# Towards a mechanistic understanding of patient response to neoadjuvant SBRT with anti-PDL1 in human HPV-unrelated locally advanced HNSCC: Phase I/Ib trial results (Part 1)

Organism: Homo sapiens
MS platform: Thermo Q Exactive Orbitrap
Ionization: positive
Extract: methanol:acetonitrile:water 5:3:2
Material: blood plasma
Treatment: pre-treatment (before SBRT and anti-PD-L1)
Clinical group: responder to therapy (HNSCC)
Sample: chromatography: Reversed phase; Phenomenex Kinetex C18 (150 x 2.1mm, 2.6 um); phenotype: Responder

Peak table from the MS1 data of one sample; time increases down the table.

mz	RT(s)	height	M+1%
106.029	36	2.2e5	-
810.824	36	2.0e5	-
701.821	36	1.9e5	-
155.079	36	2.6e5	-
783.815	36	2.3e5	-
809.822	36	2.3e5	-
634.150	36	1.3e5	-
336.015	36	1.1e5	-
812.830	37	2.8e5	-
846.824	37	2.8e5	-
327.051	37	2.7e5	-
914.811	37	2.2e5	-
313.035	37	2.2e5	-
736.856	37	2.0e5	-
668.869	37	1.9e5	-
948.805	37	1.5e5	-
745.345	37	1.3e5	-
700.816	37	2.8e5	-
954.746	37	2.8e5	-
880.818	37	2.6e5	-
328.884	37	2.6e5	-
192.910	37	2.6e5	-
608.869	37	2.5e5	-
616.855	37	2.3e5	-
964.781	37	2.2e5	-
719.338	37	2.2e5	-
810.785	37	2.0e5	-
79.990	37	2.0e5	-
633.149	37	1.9e5	-
175.144	37	1.8e5	-
188.176	37	1.6e5	-
406.952	37	1.6e5	-
474.940	37	1.5e5	-
940.776	37	1.3e5	-
193.035	37	1.3e5	-
189.052	37	1.3e5	-
216.015	37	1.3e5	-
343.025	37	1.1e5	-
490.914	37	1.1e5	-
459.940	37	2.0e5	-
912.767	37	1.8e5	-
391.953	37	1.8e5	-
752.785	37	9.5e4	-
263.056	37	7.7e4	-
296.066	38	2.7e5	-
285.988	38	2.1e5	-
275.001	38	1.7e5	-
222.988	38	1.6e5	-
165.988	38	2.8e5	-
271.040	38	2.7e5	-
145.097	38	2.2e5	-
192.998	38	2.1e5	-
209.012	38	1.6e5	-
173.030	38	2.6e5	-
284.995	38	1.4e5	-
214.059	38	1.2e5	-
265.023	38	1.2e5	-
261.011	39	2.7e5	-
154.059	39	2.1e5	-
98.513	39	9.0e4	-
141.066	39	2.3e5	-
142.047	39	1.9e5	-
80.050	39	1.8e5	-
195.074	39	1.3e5	-
199.082	39	2.8e5	-
245.077	39	2.7e5	-
201.030	39	2.7e5	-
113.035	39	2.3e5	-
215.016	39	2.1e5	-
283.027	39	1.9e5	-
143.081	39	1.8e5	-
158.003	39	1.5e5	-
115.051	39	1.4e5	-
158.154	39	1.4e5	-
87.045	39	1.4e5	-
178.086	39	1.3e5	-
186.019	39	1.2e5	-
111.044	39	1.2e5	-
320.034	39	1.2e5	-
112.051	39	9.4e4	-
115.039	40	2.8e5	-
181.072	40	2.8e5	-
319.004	40	2.5e5	-
370.052	40	2.3e5	-
154.990	40	2.3e5	-
345.129	40	1.8e5	-
69.071	40	1.7e5	-
219.047	40	1.1e5	-
340.986	40	1.1e5	-
174.149	40	1.1e5	-
131.049	40	8.4e4	-
227.079	40	2.8e5	-
114.055	40	2.8e5	-
182.985	40	2.5e5	-
154.084	40	2.5e5	-
199.990	40	2.3e5	-
158.012	40	2.1e5	-
129.055	40	2.1e5	-
160.097	40	1.9e5	-
162.058	40	1.9e5	-
